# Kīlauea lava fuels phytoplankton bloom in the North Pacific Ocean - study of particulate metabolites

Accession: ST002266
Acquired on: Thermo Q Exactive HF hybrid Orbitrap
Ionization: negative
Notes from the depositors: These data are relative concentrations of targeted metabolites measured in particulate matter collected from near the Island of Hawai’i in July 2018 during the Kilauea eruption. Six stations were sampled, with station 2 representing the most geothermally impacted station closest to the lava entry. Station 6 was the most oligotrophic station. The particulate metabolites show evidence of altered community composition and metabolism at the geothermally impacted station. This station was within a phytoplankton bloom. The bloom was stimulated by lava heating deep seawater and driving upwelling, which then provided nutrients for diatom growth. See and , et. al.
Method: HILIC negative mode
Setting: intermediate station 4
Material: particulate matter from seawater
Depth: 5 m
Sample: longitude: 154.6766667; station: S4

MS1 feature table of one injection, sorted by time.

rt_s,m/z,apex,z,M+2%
5,227.8534,3.7e5,-,-
5,112.9846,3.4e5,-,-
5,165.0187,3.2e5,-,-
5,227.0574,2.9e5,-,-
5,101.0233,2.7e5,-,-
5,165.0409,2.4e5,-,-
5,141.0194,2.2e5,-,-
8,98.9547,9.7e4,-,-
8,96.9106,8.7e4,-,-
9,171.1021,6.9e4,-,-
9,94.9127,5.6e4,-,-
10,61.0169,3.4e5,-,-
10,112.9982,3.3e5,-,-
10,228.0700,2.6e5,-,-
10,92.0494,2.0e5,-,-
10,60.9664,2.0e5,-,-
10,328.0170,1.5e5,-,-
10,60.9739,1.5e5,-,-
10,78.9657,9.9e4,-,-
10,98.9657,9.1e4,-,-
10,158.8923,8.1e4,-,-
10,198.0226,8.0e4,-,-
10,100.9846,6.4e4,-,-
11,154.0866,1.4e5,-,-
11,325.1850,6.4e4,-,-
11,125.8992,4.9e4,-,-
12,158.0075,2.8e5,-,-
12,227.8464,1.3e5,-,-
13,196.9030,1.4e5,-,-
13,337.0505,1.2e5,-,-
13,61.0051,9.5e4,-,-
13,148.1124,7.9e4,-,-
13,338.7956,7.2e4,-,-
14,171.8309,1.0e5,-,-
14,473.2835,9.9e4,-,-
14,100.9248,8.9e4,-,-
14,129.0547,7.1e4,-,-
15,274.8815,8.3e4,-,-
16,167.8360,1.6e5,-,-
17,61.0268,2.0e5,-,-
17,336.3280,1.8e5,-,-
17,273.8837,6.6e4,-,-
18,60.9474,2.2e5,-,-
18,192.9110,1.8e5,-,-
18,250.1451,1.4e5,-,-
18,134.8644,1.3e5,-,-
18,308.0489,8.7e4,-,-
19,61.0359,1.9e5,-,-
19,280.2649,1.1e5,-,-
20,227.8418,1.3e5,-,-
20,118.9410,1.0e5,-,-
20,256.0861,7.5e4,-,-
21,235.1214,1.4e5,-,-
21,199.1699,1.2e5,-,-
22,132.8669,1.8e5,-,-
22,242.8732,1.1e5,-,-
22,77.9684,8.0e4,-,-
22,89.0233,6.7e4,-,-
23,109.0397,3.5e5,-,-
23,61.1141,2.6e5,-,-
23,237.8713,1.6e5,-,-
23,176.8947,9.3e4,-,-
23,227.0574,6.7e4,-,-
24,60.9790,1.0e5,-,-
24,308.0485,9.6e4,-,-
24,117.0911,8.9e4,-,-
26,169.8334,2.0e5,-,-
26,473.2835,9.1e4,-,-
26,355.0986,7.4e4,-,-
26,212.1310,7.3e4,-,-
27,246.0577,6.3e4,-,-
27,115.0026,5.7e4,-,-
28,211.2822,7.8e4,-,-
28,212.8721,7.3e4,-,-
28,265.1484,7.0e4,-,-
32,61.0096,1.1e5,-,-
33,79.9562,7.5e4,-,-
34,61.0023,2.2e5,-,-
34,311.1696,6.9e4,-,-
35,60.9673,2.7e5,-,-
35,238.1086,9.4e4,-,-
35,63.9996,8.1e4,-,-
35,118.9317,6.5e4,-,-
36,227.8345,1.4e5,-,-
36,143.9147,8.0e4,-,-
37,214.0805,2.7e5,-,-
37,173.9570,7.9e4,-,-
38,60.9666,2.9e5,-,-
39,176.8948,8.6e4,-,-
39,346.8724,5.9e4,-,-
40,233.1546,1.2e5,-,-
40,60.9792,1.1e5,-,-
40,246.0575,7.6e4,-,-
40,129.0911,7.6e4,-,-
40,96.0080,6.5e4,-,-
40,348.8698,5.1e4,-,-
40,238.8701,1.7e5,-,-
40,242.8733,1.0e5,-,-
40,159.8931,5.4e4,-,-
41,156.8941,7.0e4,-,-
42,60.9567,2.1e5,-,-
42,102.0549,1.0e5,-,-
42,89.0233,9.4e4,-,-
43,227.8300,1.3e5,-,-
43,239.8712,1.1e5,-,-
43,325.1848,7.5e4,-,-
44,240.8709,2.7e5,-,-
45,60.8699,3.4e5,-,-
45,235.9538,7.4e4,-,-
46,213.0738,2.7e5,-,-
46,234.8722,1.8e5,-,-
46,226.1085,6.6e4,-,-
47,60.9743,1.1e5,-,-
48,212.8721,7.5e4,-,-
49,214.0807,2.5e5,-,-
50,227.8265,1.4e5,-,-
50,117.0911,8.7e4,-,-
51,256.0863,1.1e5,-,-
51,164.0347,6.7e4,-,-
52,100.0392,8.6e4,-,-
52,338.9100,7.1e4,-,-
52,143.9148,5.8e4,-,-
53,174.9543,5.5e4,-,-
54,61.0269,2.0e5,-,-
54,236.8706,9.5e4,-,-
54,211.2822,6.9e4,-,-
58,61.0013,3.7e5,-,-
58,60.9672,2.6e5,-,-
58,86.0236,1.1e5,-,-
60,227.8239,1.3e5,-,-
60,212.8721,8.7e4,-,-
60,206.1630,7.3e4,-,-
60,162.8929,7.0e4,-,-
61,164.0347,1.0e5,-,-
61,79.9562,9.5e4,-,-
61,273.8835,7.3e4,-,-
61,325.1847,6.3e4,-,-
61,143.9147,6.0e4,-,-
62,235.9537,1.1e5,-,-
64,280.2650,9.8e4,-,-
65,60.9800,1.3e5,-,-
65,227.8205,1.3e5,-,-
65,123.0553,6.0e4,-,-
66,206.0465,1.4e5,-,-
66,61.0095,1.4e5,-,-
66,165.0187,5.1e4,-,-
67,61.0359,1.9e5,-,-
67,60.9570,1.7e5,-,-
67,194.9396,1.4e5,-,-
67,208.9343,1.2e5,-,-
67,311.1692,7.1e4,-,-
68,60.9738,1.2e5,-,-
68,61.0037,1.2e5,-,-
68,96.9837,6.7e4,-,-
69,60.9474,1.8e5,-,-
69,167.0534,7.2e4,-,-
70,79.9561,8.9e4,-,-
70,211.2820,7.5e4,-,-
70,348.8699,6.2e4,-,-
71,227.8167,1.1e5,-,-
71,355.0986,8.8e4,-,-
71,148.1124,8.2e4,-,-
72,562.8732,4.8e4,-,-
73,109.0397,3.6e5,-,-
73,132.0557,2.9e5,-,-
74,61.0093,1.2e5,-,-
75,281.2488,8.7e4,-,-
75,63.9995,8.4e4,-,-
75,167.8360,6.9e4,-,-
78,236.8706,1.1e5,-,-
78,167.0534,6.4e4,-,-
78,96.9837,6.2e4,-,-
79,173.9569,1.2e5,-,-
79,155.9462,7.5e4,-,-
80,60.9796,1.3e5,-,-
81,134.8937,3.7e5,-,-
82,60.8695,3.6e5,-,-
82,112.9846,7.2e4,-,-
83,98.0236,1.0e5,-,-
83,105.9349,8.3e4,-,-
83,137.9396,7.5e4,-,-
83,146.9652,6.1e4,-,-
85,60.9740,1.3e5,-,-
86,102.0549,1.0e5,-,-
87,61.0035,1.2e5,-,-
87,61.9981,1.1e5,-,-
88,199.0537,1.8e5,-,-
88,152.0346,1.3e5,-,-
88,325.1850,8.9e4,-,-
88,89.0233,8.2e4,-,-
89,399.0317,3.5e5,-,-
89,317.1399,2.5e5,-,-
89,401.0285,1.5e5,-,-
89,283.6377,1.3e5,-,-
89,212.8720,1.1e5,-,-
89,283.6295,1.0e5,-,-
89,211.2822,9.7e4,-,-
90,60.9569,2.2e5,-,-
90,227.8125,1.5e5,-,-
91,249.1167,3.6e5,-,-
91,158.0076,2.7e5,-,-
91,257.0436,2.0e5,-,-
92,279.1275,3.5e5,-,-
92,193.0537,1.6e5,-,-
92,134.8643,1.1e5,-,-
93,61.0271,2.0e5,-,-
93,363.0186,1.6e5,-,-
93,102.0549,1.0e5,-,-
93,98.0236,1.0e5,-,-
93,238.1088,9.7e4,-,-
93,281.1427,9.4e4,-,-
94,322.9421,3.5e5,-,-
94,60.8705,3.2e5,-,-
94,320.9443,3.0e5,-,-
94,251.0960,1.9e5,-,-
94,279.1606,1.6e5,-,-
94,239.1293,1.5e5,-,-
94,304.1594,1.1e5,-,-
94,256.0862,8.7e4,-,-
95,233.1545,1.1e5,-,-
96,227.2014,2.3e5,-,-
96,371.0778,1.5e5,-,-
96,317.2125,1.3e5,-,-
96,61.0093,1.1e5,-,-
97,247.1705,3.6e5,-,-
97,277.1813,1.8e5,-,-
97,400.8528,1.4e5,-,-
97,323.2233,1.3e5,-,-
97,473.2834,9.7e4,-,-
98,267.1971,3.2e5,-,-
98,309.1714,2.8e5,-,-
98,269.2125,2.6e5,-,-
98,236.1055,2.2e5,-,-
98,221.1543,1.4e5,-,-
98,197.1542,1.1e5,-,-
98,338.9102,8.0e4,-,-
98,141.0006,2.4e5,-,-
98,229.1444,1.8e5,-,-
98,338.2398,1.4e5,-,-
98,215.1652,1.1e5,-,-
98,273.1502,1.1e5,-,-
98,167.8360,9.8e4,-,-
98,155.9461,7.7e4,-,-
98,96.9686,6.6e4,-,-
99,241.1808,3.1e5,-,-
99,61.0269,2.0e5,-,-
99,331.1920,1.9e5,-,-
99,311.2233,1.8e5,-,-
99,249.1498,1.7e5,-,-
99,337.2391,1.6e5,-,-
99,280.2650,1.3e5,-,-
99,117.0183,1.0e5,-,-
99,305.1763,1.0e5,-,-
99,137.9397,8.9e4,-,-
100,230.9970,1.3e5,-,-
100,313.2390,1.3e5,-,-
100,347.1870,1.2e5,-,-
100,79.9562,9.4e4,-,-
100,201.1491,7.9e4,-,-
100,224.1654,7.5e4,-,-
101,401.0885,2.8e5,-,-
101,162.9817,2.7e5,-,-
101,247.1342,2.6e5,-,-
101,118.9915,2.1e5,-,-
101,265.1815,1.1e5,-,-
102,283.1919,1.9e5,-,-
102,165.0187,9.6e4,-,-
102,375.2181,7.6e4,-,-
102,281.1764,7.6e4,-,-
103,187.1335,2.2e5,-,-
103,193.0995,1.8e5,-,-
103,547.2230,1.4e5,-,-
103,60.9738,1.4e5,-,-
103,226.1086,1.1e5,-,-
103,255.1604,9.7e4,-,-
103,87.0076,7.6e4,-,-
103,269.1762,6.9e4,-,-
104,209.1545,3.3e5,-,-
104,243.1967,2.1e5,-,-
104,259.1918,9.2e4,-,-
104,72.9919,9.0e4,-,-
104,355.0985,7.4e4,-,-
105,285.2076,3.5e5,-,-
105,209.0947,2.3e5,-,-
105,165.0401,1.5e5,-,-
105,309.2076,1.4e5,-,-
105,84.0079,1.3e5,-,-
105,169.1227,1.2e5,-,-
105,323.1870,7.9e4,-,-
106,349.2027,1.9e5,-,-
106,206.0779,1.3e5,-,-
107,213.1495,2.9e5,-,-
107,194.0433,2.3e5,-,-
107,61.0098,1.3e5,-,-
107,327.2184,1.0e5,-,-
107,129.0911,8.3e4,-,-
107,365.1975,7.9e4,-,-
108,61.0036,2.2e5,-,-
108,89.0417,1.7e5,-,-
108,265.1478,7.4e4,-,-
109,199.1336,2.8e5,-,-
109,241.1445,1.9e5,-,-
109,229.1809,1.4e5,-,-
109,125.8990,1.4e5,-,-
109,279.1241,1.3e5,-,-
110,61.0269,1.9e5,-,-
110,164.0346,6.4e4,-,-
111,329.2338,2.7e5,-,-
111,305.0825,1.3e5,-,-
111,346.8724,1.2e5,-,-
111,351.2183,1.0e5,-,-
111,211.1336,9.4e4,-,-
111,348.8700,9.3e4,-,-
111,277.1451,7.6e4,-,-
112,479.7915,3.2e5,-,-
112,207.1025,1.2e5,-,-
112,227.1287,1.1e5,-,-
112,211.2820,9.0e4,-,-
113,283.1556,1.9e5,-,-
113,287.2231,9.6e4,-,-
113,411.0901,8.2e4,-,-
113,155.9461,7.4e4,-,-
114,277.9099,2.4e5,-,-
114,215.1651,1.8e5,-,-
114,129.0546,5.5e4,-,-
115,159.1020,2.2e5,-,-
115,60.9664,2.2e5,-,-
115,61.0359,1.9e5,-,-
115,227.8087,1.4e5,-,-
116,276.9111,2.3e5,-,-
116,174.9543,7.7e4,-,-
117,234.8723,9.3e4,-,-
117,105.9349,8.3e4,-,-
117,74.9926,6.6e4,-,-
118,163.0758,1.5e5,-,-
118,249.1042,9.4e4,-,-
118,79.9562,8.9e4,-,-
119,183.1023,2.6e5,-,-
119,89.0233,1.0e5,-,-
119,61.0096,9.7e4,-,-
119,60.9474,2.1e5,-,-
119,185.1178,1.5e5,-,-
119,165.0187,1.3e5,-,-
119,160.9108,1.1e5,-,-
119,222.7914,9.5e4,-,-
119,86.0236,9.2e4,-,-
119,141.0912,7.7e4,-,-
119,196.9030,5.8e4,-,-
120,178.8427,1.6e5,-,-
120,158.9111,1.5e5,-,-
120,176.8428,1.3e5,-,-
120,117.0910,8.9e4,-,-
120,281.2490,6.0e4,-,-
121,95.9791,3.8e5,-,-
121,201.1492,3.0e5,-,-
121,96.9837,9.8e4,-,-
121,149.0760,7.7e4,-,-
121,135.0443,6.5e4,-,-
121,233.1546,6.4e4,-,-
122,328.0167,8.2e4,-,-
122,273.0769,5.6e4,-,-
123,185.0272,2.3e5,-,-
124,256.2365,3.2e5,-,-
124,232.9247,1.3e5,-,-
125,213.9636,2.0e5,-,-
125,145.0862,1.7e5,-,-
125,112.9846,1.1e5,-,-
125,169.0865,6.5e4,-,-
127,235.9537,7.3e4,-,-
127,172.1055,6.1e4,-,-
129,98.0236,1.2e5,-,-
129,265.1486,8.7e4,-,-
129,105.9349,6.6e4,-,-
131,192.9109,9.8e4,-,-
131,411.0902,8.5e4,-,-
131,143.9147,5.6e4,-,-
132,138.0187,2.6e5,-,-
132,154.0866,2.1e5,-,-
132,60.9789,9.9e4,-,-
133,187.1335,2.5e5,-,-
133,61.0269,2.0e5,-,-
133,228.1603,2.0e5,-,-
133,61.0041,9.6e4,-,-
133,250.1450,7.1e4,-,-
134,229.1556,1.5e5,-,-
134,60.9743,1.3e5,-,-
134,86.0236,8.0e4,-,-
135,60.9663,3.0e5,-,-
135,129.0547,2.2e5,-,-
135,61.0359,1.7e5,-,-
135,151.0393,1.2e5,-,-
135,149.0599,1.2e5,-,-
136,183.1022,1.7e5,-,-
136,199.0972,1.6e5,-,-
136,163.0757,1.6e5,-,-
136,170.0816,1.5e5,-,-
136,75.9611,1.5e5,-,-
136,233.1545,7.7e4,-,-
137,127.0503,2.8e5,-,-
137,343.2131,1.2e5,-,-
